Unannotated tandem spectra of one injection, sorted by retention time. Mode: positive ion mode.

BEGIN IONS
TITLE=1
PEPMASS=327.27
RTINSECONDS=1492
111.1486 229
124.9761 141
126.9847 121
129.0161 742
130.9689 80
141.0887 353
143.0629 290
153.0987 81
155.1343 316
169.1449 137
185.0716 162
195.1166 105
199.1413 155
213.1798 462
215.0718 107
227.0621 309
239.0409 130
241.1498 128
244.1538 524
245.1684 361
246.1523 82
249.2669 241
253.0717 112
263.1284 136
267.2005 275
268.0894 198
269.1581 181
270.1093 240
271.1283 82
281.1157 999
282.1870 116
285.1284 144
285.7945 747
291.1887 824
292.1396 124
299.2045 120
END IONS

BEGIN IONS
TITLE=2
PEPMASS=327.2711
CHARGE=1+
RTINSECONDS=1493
101.1292 124
109.1368 186
111.0823 275
129.0494 508
141.0754 268
143.0580 265
155.1173 318
157.1229 86
169.0818 211
183.1055 82
199.2146 211
211.1760 101
213.1774 329
225.2262 145
227.2375 357
230.2563 86
232.8800 82
239.1674 126
241.2390 82
244.1957 526
245.2601 360
246.2249 118
249.3122 276
253.0275 126
263.1758 117
267.3158 281
268.1259 114
270.1263 352
271.1215 126
281.1174 518
282.3240 102
285.7762 694
286.9034 189
291.3342 999
299.3022 154
309.3194 93
END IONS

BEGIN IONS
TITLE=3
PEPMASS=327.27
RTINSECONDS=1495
109.1422 120
111.1082 182
123.1477 134
128.9368 548
141.0482 332
143.0700 354
153.1328 149
155.0530 425
157.1181 135
169.0802 224
171.0202 121
182.9628 313
185.1329 116
199.0985 201
213.0037 396
225.2414 120
227.1712 487
229.1646 127
233.0700 117
239.1153 190
241.1795 219
244.2434 444
245.2425 347
246.0549 141
249.2916 406
253.2293 153
267.2565 212
269.2269 127
270.1845 267
271.3140 117
281.1151 998
285.1011 120
285.7634 999
286.9505 184
291.2206 946
292.2607 194
END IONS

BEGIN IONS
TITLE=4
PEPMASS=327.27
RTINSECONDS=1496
109.0635 120
111.0673 298
127.0477 159
129.0313 639
137.1333 146
141.1215 292
143.1358 337
151.1600 91
153.0170 149
155.0793 472
171.1936 108
179.1655 88
183.1970 121
185.0534 116
193.1200 113
213.0352 433
214.1536 87
215.1464 168
221.2435 92
227.2207 382
229.0280 92
244.1288 688
245.1109 233
246.2488 144
249.3130 228
253.2395 92
267.1545 486
267.9182 125
269.2469 125
270.1308 318
281.0937 866
282.2292 171
285.7582 827
286.8918 388
291.1872 999
292.3403 197
END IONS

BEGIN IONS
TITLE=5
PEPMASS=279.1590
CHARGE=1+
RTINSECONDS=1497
149.0444 999
166.9573 686
204.9839 497
222.0615 22
236.1178 66
238.0686 23
END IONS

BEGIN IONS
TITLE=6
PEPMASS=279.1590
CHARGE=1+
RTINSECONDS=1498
149.0373 999
167.0087 666
204.8572 650
219.1677 40
221.2280 31
236.1085 70
237.0825 30
END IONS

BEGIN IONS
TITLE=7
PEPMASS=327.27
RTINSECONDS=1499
109.1409 154
111.1492 235
127.1398 88
129.0075 740
141.0813 398
151.0358 121
153.1389 103
155.1562 381
157.0928 107
169.1039 261
171.0562 110
173.1448 116
183.1930 228
185.1683 176
213.0754 504
215.1203 261
225.2164 124
227.1532 563
239.0874 109
241.2169 97
244.0615 204
245.2818 200
249.2525 397
253.0399 88
263.3219 89
267.3160 258
268.0881 206
269.0688 360
270.1267 516
271.1358 264
281.1052 761
285.2411 191
285.8493 859
291.3203 999
298.2502 129
299.2452 209
END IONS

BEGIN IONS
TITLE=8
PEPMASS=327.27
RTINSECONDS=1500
101.0345 121
109.0358 90
111.0689 331
115.1307 119
121.0098 90
123.0639 115
129.1093 604
130.9637 107
137.1411 106
141.1281 341
143.1003 348
155.0929 401
157.1670 115
165.1809 88
169.0959 154
183.2005 154
213.0338 328
214.8538 83
225.1841 150
227.0857 292
228.1151 115
241.1180 182
244.1016 253
245.1885 108
253.0165 263
267.2082 200
268.0874 99
269.1096 218
270.0942 918
271.0717 329
281.1823 989
284.2725 94
285.8203 779
286.9535 192
291.2092 999
299.2330 156
END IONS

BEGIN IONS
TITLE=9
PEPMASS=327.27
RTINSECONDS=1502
95.1210 95
97.0829 125
108.9678 147
111.1086 105
123.1309 158
127.1427 125
129.1201 529
141.0485 260
142.8729 247
155.1320 325
169.1378 197
183.1718 174
197.2380 100
199.1596 185
211.1118 97
213.1254 403
215.0218 138
227.1237 189
239.0620 139
245.0942 138
247.2723 127
249.2296 267
253.1118 183
259.1275 102
267.1317 412
268.1075 158
269.1267 166
270.1214 999
271.0062 434
281.3005 657
282.0414 125
285.1322 136
285.7357 403
286.8784 226
291.2442 748
299.1088 130
END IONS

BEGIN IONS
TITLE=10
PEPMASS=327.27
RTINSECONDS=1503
111.0600 176
115.1445 115
123.0916 102
127.1562 83
129.0425 416
137.0433 82
141.1182 199
143.1178 300
155.0441 343
169.1436 151
183.0746 113
197.2309 102
200.0182 82
211.2337 123
213.1820 187
215.0436 193
227.1661 322
233.0694 98
245.0053 107
249.3097 240
253.1313 87
267.0366 112
268.1182 115
269.0468 235
270.1131 688
271.0001 281
281.1896 576
282.1317 130
283.1980 150
284.2671 106
285.2633 373
285.8643 392
286.7900 113
291.1659 999
299.2166 117
300.1205 91
END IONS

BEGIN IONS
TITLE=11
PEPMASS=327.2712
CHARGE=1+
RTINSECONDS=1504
97.0444 200
101.1380 125
104.0183 93
109.0413 106
127.1353 116
129.0062 358
141.1396 283
143.1791 309
151.1896 68
155.0959 318
157.0123 157
169.0964 191
171.0587 73
185.2260 101
199.0443 116
209.0994 85
211.2641 160
213.1749 371
215.0353 106
225.1116 130
227.0108 270
233.0227 115
253.2510 129
267.1998 192
269.0172 277
270.1367 500
271.1712 225
280.7165 84
281.2288 650
285.0208 156
285.7353 694
286.9375 169
291.1385 999
292.2799 88
296.0663 105
299.2340 79
END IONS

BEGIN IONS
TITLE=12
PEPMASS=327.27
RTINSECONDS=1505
111.0404 336
115.1452 134
127.1074 113
129.0493 516
136.9844 123
141.0877 308
143.0856 300
151.1892 81
155.1011 445
165.1334 95
169.1107 193
182.9662 215
184.9517 115
205.2305 76
211.1409 77
213.1770 568
224.9898 225
227.1356 360
238.9740 84
241.2523 142
249.2369 464
253.1772 202
263.1525 92
267.1932 233
269.1732 106
270.1717 572
270.9813 143
281.1919 964
282.9797 119
285.0261 166
285.7271 686
286.8768 129
291.1991 999
292.2064 135
296.1769 88
299.2410 98
END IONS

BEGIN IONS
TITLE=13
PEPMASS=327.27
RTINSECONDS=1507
101.0919 141
111.1285 349
123.0023 128
129.1466 777
131.1378 139
137.1790 120
141.0549 387
143.1020 461
155.1055 525
157.1005 175
167.0716 155
169.1380 150
183.1601 306
184.8470 146
199.2079 266
211.0499 120
213.0504 544
214.1961 124
214.9947 189
225.0708 185
227.2843 456
239.2204 142
241.1546 266
249.1964 411
253.1946 276
263.2513 189
267.3028 478
268.8752 124
270.1695 323
271.1938 144
281.1443 966
286.6973 190
291.2587 999
292.3548 141
296.3328 163
299.3184 245
END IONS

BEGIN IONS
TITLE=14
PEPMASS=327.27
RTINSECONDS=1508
101.0658 226
111.1240 223
127.0468 120
129.0969 579
137.1631 117
141.1875 182
143.0606 311
153.1187 88
155.0229 458
157.1678 167
169.0549 354
183.1051 134
185.1376 121
211.1595 92
213.2276 291
215.1652 145
225.0659 145
227.1268 391
229.1565 109
239.1369 96
241.2300 195
243.1566 135
249.3004 510
253.2530 167
267.1015 331
269.1284 141
270.0409 262
270.7146 156
281.2220 836
282.1346 189
285.2440 188
285.8785 699
286.9292 152
291.2211 999
292.1861 111
299.2122 204
END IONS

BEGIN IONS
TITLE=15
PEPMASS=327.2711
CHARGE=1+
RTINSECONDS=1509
95.0677 158
97.0706 78
101.1401 84
109.1261 174
123.1611 156
125.1170 70
127.1412 83
129.0531 543
137.1731 108
139.1669 96
143.0731 247
155.0712 322
156.9955 130
165.1519 88
169.0238 144
183.1392 139
197.0565 149
199.1138 217
213.0844 485
215.1105 101
221.2499 96
225.0929 79
227.1320 499
233.1243 71
241.1587 234
249.1869 297
263.1988 175
267.0816 277
269.2095 92
270.2324 165
281.1016 794
282.2206 170
284.8394 214
285.8104 663
287.0522 300
291.1691 999
END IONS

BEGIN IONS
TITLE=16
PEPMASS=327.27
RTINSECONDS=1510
97.1052 243
109.0030 118
111.0819 315
115.0806 212
117.1299 137
124.9799 119
126.9879 104
128.9897 576
141.1739 269
143.1043 325
151.1705 150
155.0511 526
157.1375 185
165.0493 128
169.1552 257
183.1358 123
185.0795 133
197.0312 137
199.0483 256
213.0330 371
227.1177 541
241.1937 202
249.2044 465
253.0206 265
267.1549 181
268.8089 118
269.3106 225
270.1355 108
281.1441 951
282.0941 97
285.1248 173
285.7591 561
286.7862 185
291.2148 999
292.0983 96
299.1362 101
END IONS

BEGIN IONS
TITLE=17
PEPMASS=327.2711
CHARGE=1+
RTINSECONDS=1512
100.9538 104
109.1353 99
111.1129 211
129.0839 502
137.1340 74
139.1241 73
141.1174 180
143.1721 268
157.1431 171
169.1566 204
183.2055 130
197.2100 149
199.2203 217
209.2145 85
211.0195 108
213.0703 326
214.1358 70
215.1777 83
227.1288 352
228.1136 105
239.2235 126
249.2397 198
253.2035 91
263.2497 129
267.0791 277
267.9871 119
270.2271 253
271.1365 73
281.2283 864
282.2740 92
284.2325 87
285.2811 163
285.8636 384
286.8895 114
291.2667 999
299.3279 114
END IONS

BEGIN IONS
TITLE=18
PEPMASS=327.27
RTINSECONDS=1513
101.0768 211
109.1418 99
111.0976 296
126.9634 105
128.9677 611
141.1854 292
143.1091 309
150.9972 110
155.0799 445
157.0652 227
183.1484 98
197.1601 101
199.2382 194
209.1632 173
211.0561 94
213.0444 416
214.9978 145
227.2597 467
228.0898 100
233.0750 107
239.2026 148
249.2625 381
253.0708 143
263.2062 89
267.1820 354
268.0658 142
269.2369 196
270.1373 462
271.3075 106
281.1570 837
282.9679 97
285.2805 110
285.9169 546
286.7149 107
291.1881 999
292.2394 203
END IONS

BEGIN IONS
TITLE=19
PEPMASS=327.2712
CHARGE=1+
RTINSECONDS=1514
95.1283 107
97.1034 175
101.0515 93
111.0729 241
123.1422 192
127.0795 95
129.0334 728
130.0990 102
137.0977 180
153.0055 142
155.0924 440
156.9995 178
169.0702 371
183.1528 169
195.1334 110
199.0528 231
209.2340 177
213.1741 437
214.9583 224
227.1354 407
239.1012 127
241.2273 232
249.2427 518
250.9723 112
253.2027 142
263.2363 167
267.0859 292
268.0184 159
269.1244 173
270.2126 301
281.0734 973
286.9732 157
291.2044 999
292.2027 187
297.2088 85
299.1780 92
END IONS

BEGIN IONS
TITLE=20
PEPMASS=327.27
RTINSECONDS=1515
97.1146 125
101.0589 128
129.1539 500
131.0891 88
137.0433 183
141.1456 163
143.0717 325
145.0641 88
153.1969 90
155.1395 406
157.0986 128
169.0968 271
171.1756 100
183.1932 195
185.1156 110
195.2423 93
199.0421 182
209.0273 109
211.2087 112
213.1918 372
225.1529 108
227.1099 329
233.0612 104
247.3028 109
249.2246 463
253.1866 191
267.1632 328
268.0923 83
270.2040 258
271.2832 135
281.1804 719
285.7313 638
286.8304 93
291.1893 999
292.2230 119
296.2914 115
END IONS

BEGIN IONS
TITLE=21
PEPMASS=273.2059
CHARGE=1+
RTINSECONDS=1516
121.1460 25
149.1536 21
168.1224 23
185.0990 233
199.0790 571
217.0917 49
232.0460 24
241.0109 999
258.9107 39
END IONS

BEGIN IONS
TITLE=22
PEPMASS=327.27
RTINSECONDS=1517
101.0262 192
111.1514 215
123.0984 113
129.0724 636
137.1036 107
141.1397 297
143.0517 384
155.0461 438
169.2162 380
171.0188 172
183.1202 135
193.2396 188
199.1455 212
209.1862 120
213.1872 298
224.9736 95
227.0190 300
228.1182 93
241.1671 157
249.2046 383
253.1264 206
263.1576 140
267.1446 313
267.8553 94
270.1831 254
271.2125 134
281.2121 999
282.2090 218
283.1630 126
285.7789 565
286.8851 193
291.1917 898
292.2156 130
296.1248 229
297.1919 109
299.3004 183
END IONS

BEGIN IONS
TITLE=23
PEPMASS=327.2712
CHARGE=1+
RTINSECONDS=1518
111.1355 195
115.0308 100
123.1249 90
127.0164 98
129.1400 520
136.8843 87
141.0624 245
143.0779 167
155.1158 257
157.1720 150
165.2001 97
169.1643 292
183.1169 220
199.1392 151
213.1683 382
215.1502 108
221.2819 102
227.1213 336
232.9602 89
241.2187 85
245.1324 84
249.2147 222
253.0495 110
266.8183 133
268.2376 87
269.2451 170
270.2647 287
271.1873 162
281.2169 427
282.2678 182
285.1475 119
285.9370 388
286.9215 108
291.1690 999
295.9220 241
297.1130 124
END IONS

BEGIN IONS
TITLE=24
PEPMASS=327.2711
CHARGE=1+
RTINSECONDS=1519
101.1283 150
111.0514 293
115.1477 170
123.1582 105
126.9949 131
128.9985 538
131.0475 119
143.1255 328
145.1238 94
155.0344 558
159.0892 83
168.9606 126
183.2127 136
197.1974 180
199.0240 165
213.1130 258
225.1986 79
227.1509 439
241.2078 211
249.3118 280
253.1621 204
263.2156 100
267.1795 396
267.9489 78
269.2093 163
270.0722 361
281.1276 999
284.2034 92
285.1336 83
285.8948 489
291.2097 931
292.2758 138
292.9905 92
296.0477 195
297.0369 163
299.1428 117
END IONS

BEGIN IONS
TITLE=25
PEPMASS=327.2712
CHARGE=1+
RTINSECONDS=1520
101.0573 93
127.1073 157
129.0061 660
131.1211 104
140.9545 331
143.1018 383
155.0656 442
157.1344 83
168.9222 215
171.1991 124
179.1022 65
181.1779 83
183.1800 121
197.1067 122
199.1724 158
213.1822 379
214.1696 76
215.0123 79
227.2636 359
233.0510 65
239.1599 129
241.0236 158
249.2520 487
253.2352 237
258.7720 66
263.2443 109
267.1841 279
268.0504 84
269.2172 149
270.2347 324
281.1607 999
286.2347 119
286.8712 66
291.2226 919
296.1278 153
299.0812 100
END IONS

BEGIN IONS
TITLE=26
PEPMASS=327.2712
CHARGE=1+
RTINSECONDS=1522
97.1241 135
109.0737 133
115.0732 113
123.1645 159
127.0884 139
129.0484 672
137.1199 103
141.0870 313
143.0944 367
169.1145 224
171.2065 82
183.0793 174
185.0476 140
195.0821 88
197.1846 226
199.2250 174
211.1911 93
213.0304 378
216.0759 69
227.0291 358
228.2329 83
239.1149 118
241.0584 93
253.2078 203
267.2207 290
268.1985 118
269.1287 187
270.1551 394
271.0933 122
281.1551 999
282.0719 137
285.8327 630
286.8311 108
291.1865 927
292.2946 118
299.2395 185
END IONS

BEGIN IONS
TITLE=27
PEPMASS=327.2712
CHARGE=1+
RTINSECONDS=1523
94.9860 100
109.1420 143
115.1158 144
127.1540 88
129.0567 717
141.0576 278
143.1189 457
150.9786 101
153.1977 77
155.0735 510
157.1087 122
169.0423 131
179.2023 75
183.2272 219
197.2113 158
199.1485 189
211.2464 112
213.0928 467
227.1532 401
228.1618 74
239.1362 124
249.2010 417
252.9818 218
259.0803 75
267.1125 360
268.0610 192
269.3201 91
270.1291 329
271.2401 148
281.1431 703
282.2662 106
285.8200 550
291.2144 999
292.2638 172
295.3136 86
299.0244 117
END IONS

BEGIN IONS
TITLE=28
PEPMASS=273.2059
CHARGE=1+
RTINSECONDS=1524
111.0168 164
114.9773 36
129.0117 103
143.0573 999
161.0322 732
167.9744 27
185.1988 27
199.1716 99
240.0464 25
240.9509 246
END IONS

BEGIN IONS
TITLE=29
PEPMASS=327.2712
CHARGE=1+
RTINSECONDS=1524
95.0376 150
101.0977 193
109.1483 230
111.0315 333
115.1351 154
127.1293 285
129.0805 709
137.1395 165
141.1420 495
143.1750 550
155.0836 736
157.1068 205
165.1500 105
168.9974 136
183.0611 293
185.1101 112
195.0988 132
199.1531 220
213.0602 497
227.1167 233
239.1055 312
241.0689 361
249.1827 412
253.1866 132
267.1907 571
268.1654 218
269.3243 116
270.0588 283
271.1982 108
281.1356 962
285.2530 287
285.8250 609
287.0491 218
291.1611 999
299.2307 283
309.1576 155
END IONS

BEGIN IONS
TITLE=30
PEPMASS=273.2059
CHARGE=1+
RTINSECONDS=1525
111.0553 147
115.1082 23
129.0324 81
142.9908 999
161.0013 720
167.9762 56
185.0117 48
199.1483 120
213.9193 23
217.1694 24
240.9658 299
END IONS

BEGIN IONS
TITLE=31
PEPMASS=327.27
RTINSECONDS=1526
97.0541 200
101.1321 131
109.1485 158
115.1034 163
123.1061 117
129.0700 540
137.0986 150
143.1180 352
152.9420 120
155.0288 466
157.1057 173
165.1167 156
183.0973 194
185.1754 112
197.1741 115
199.0887 174
209.0748 144
213.0638 443
215.1713 257
227.1475 553
233.0272 106
239.0216 168
241.1030 225
249.2116 514
252.9926 139
263.2027 191
267.1599 409
269.0554 127
269.9432 264
281.1133 999
282.1926 121
286.0214 196
286.8566 142
291.1998 982
292.1835 188
299.3065 276
END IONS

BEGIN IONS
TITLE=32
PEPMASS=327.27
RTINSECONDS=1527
117.0524 78
127.0549 144
129.1614 632
131.1531 141
141.0431 350
143.0255 256
145.0492 75
157.1778 185
169.1709 244
171.0812 105
185.1709 172
197.2451 148
199.2257 161
211.2406 117
213.1934 322
215.0332 91
225.1185 96
227.1943 457
233.1126 135
241.2071 127
244.9886 88
249.1607 212
253.1882 130
263.2383 167
267.0522 292
269.2735 260
270.1822 290
271.0370 130
281.2457 641
282.9286 115
285.1836 151
285.8688 555
286.7834 87
291.2350 999
292.3523 94
299.0728 229
END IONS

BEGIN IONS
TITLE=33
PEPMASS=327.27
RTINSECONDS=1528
101.1219 190
111.1043 262
115.1066 94
127.1514 119
129.0768 541
141.0880 445
143.1178 204
153.1788 77
155.1792 230
157.1574 128
165.0462 100
169.1524 239
182.9672 75
185.2222 144
199.2355 224
213.1511 366
214.9816 75
227.1986 327
228.2757 161
239.0712 165
241.0609 184
245.2012 104
249.2893 422
253.1768 230
263.2157 130
267.2110 308
269.2012 211
270.1593 292
271.0904 106
281.2133 910
284.2635 98
285.7636 648
286.9039 137
291.2034 999
292.3148 156
299.2907 71
END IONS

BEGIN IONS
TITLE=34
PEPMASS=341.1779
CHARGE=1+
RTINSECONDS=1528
131.1348 67
145.1317 100
159.0867 38
161.1450 29
165.2002 36
171.1558 51
184.9863 999
186.0503 30
195.0992 49
197.0362 91
199.0692 211
205.0871 29
207.1916 31
209.1987 43
211.0118 70
213.0385 371
216.9749 34
225.0365 639
227.1045 152
231.1451 89
235.1188 47
239.1082 121
240.9518 187
249.0650 86
253.1222 160
259.1774 45
267.0638 177
269.2372 57
276.9174 30
285.1069 74
287.1926 61
295.0627 31
299.1997 36
299.9574 54
305.2477 182
311.0204 43
END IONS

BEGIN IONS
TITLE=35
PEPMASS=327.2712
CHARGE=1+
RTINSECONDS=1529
97.0347 107
101.1215 104
109.1354 175
111.1492 253
115.0806 157
127.1065 63
129.0367 468
137.0812 91
141.0885 239
143.0526 261
155.0558 233
157.1367 207
169.1154 254
171.0598 107
187.1723 71
195.0822 86
213.1907 261
215.0104 138
225.0763 100
227.0871 401
239.1659 141
241.1966 141
249.2725 367
253.2438 197
267.2708 167
268.3041 93
269.2024 158
270.1803 179
271.1198 171
281.1411 999
282.0655 180
285.2827 100
285.8408 330
287.0362 78
291.1811 940
292.0520 119
END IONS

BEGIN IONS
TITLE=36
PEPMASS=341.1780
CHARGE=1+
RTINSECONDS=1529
111.0942 72
125.1188 122
131.0132 49
137.1244 170
139.0672 30
145.1738 84
151.0137 36
159.1696 51
171.0195 135
185.0370 999
194.9473 59
197.1119 37
198.9543 291
209.0594 75
211.0114 110
213.0473 348
216.9056 52
225.0765 568
227.0353 218
235.0239 31
238.9899 170
241.0479 159
249.1195 77
253.0075 187
265.2466 27
267.0532 210
277.7288 29
281.0406 55
287.1768 30
295.1645 37
297.1633 26
298.8819 30
299.7306 32
305.0988 89
310.2521 27
311.1434 31
END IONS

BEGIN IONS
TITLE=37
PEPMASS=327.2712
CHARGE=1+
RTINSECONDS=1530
101.1278 173
109.0525 197
111.0766 188
123.1231 114
127.0087 88
129.0734 470
130.9256 96
137.0578 166
143.1308 274
153.1457 85
155.0690 400
157.1760 133
169.0040 111
171.0723 127
185.2365 139
197.0085 100
199.0848 84
213.1994 500
215.1250 164
227.0927 347
233.0279 128
241.2747 131
243.1254 83
247.0894 93
249.2360 354
253.1600 203
267.0976 309
269.1252 127
270.1807 239
271.1637 151
281.2297 724
285.1110 91
285.8373 518
287.1988 114
291.2373 999
292.3541 100
END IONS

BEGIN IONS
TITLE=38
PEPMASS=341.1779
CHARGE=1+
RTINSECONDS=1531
125.0361 209
131.0789 99
137.1702 173
145.1533 56
151.1237 31
153.0679 36
159.1963 31
171.0945 109
184.9722 999
189.1537 30
195.1613 44
196.8505 46
198.9879 330
209.0486 78
210.0434 32
210.9930 114
213.0476 347
217.2687 35
225.0040 699
227.0390 216
231.2224 57
235.2581 29
239.0804 147
241.0358 123
249.0551 92
253.0198 162
259.0491 51
266.9764 234
269.0463 43
276.7643 69
281.0367 45
285.0822 79
287.1451 54
299.8243 36
305.2381 110
311.0152 61
END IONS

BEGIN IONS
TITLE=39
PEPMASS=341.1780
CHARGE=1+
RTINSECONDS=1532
137.0834 175
145.1548 97
148.9948 29
153.0517 72
158.9628 37
171.0999 81
185.0325 999
195.1481 73
197.1414 54
198.9830 343
209.1825 88
210.1249 59
210.9933 103
213.0340 336
217.0677 30
225.0890 753
227.1156 199
231.0843 103
235.1359 71
239.0872 137
241.0922 144
249.0718 74
253.1877 133
258.0802 33
267.0121 303
269.1713 52
276.8387 75
280.9891 66
284.9934 29
287.1825 55
296.0395 33
298.7584 36
299.8794 43
300.8431 37
305.0286 118
310.2412 37
END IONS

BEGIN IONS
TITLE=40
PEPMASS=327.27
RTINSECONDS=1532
111.1496 180
115.0855 133
126.9716 104
129.0415 488
137.1084 76
141.0419 307
143.1646 245
155.1429 331
159.1273 79
169.1015 191
193.0151 79
199.2168 130
211.1420 177
213.1465 164
214.9954 292
223.2018 114
227.1201 417
228.2895 84
229.2566 100
232.9220 210
239.0924 203
241.2913 95
249.2751 344
250.9896 85
263.1895 121
267.2673 279
269.1336 81
270.1271 223
271.1526 143
281.1641 957
282.0201 89
284.1556 154
285.7202 687
286.7944 161
291.3346 999
299.2271 89
END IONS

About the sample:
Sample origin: Thalassiosira pseudonana
MS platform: Thermo Scientific LTQ FT Ultra
Sample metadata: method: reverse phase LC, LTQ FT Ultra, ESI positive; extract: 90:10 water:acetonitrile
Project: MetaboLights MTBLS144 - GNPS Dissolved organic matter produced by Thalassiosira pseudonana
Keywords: Thalassiosira pseudonana
Repository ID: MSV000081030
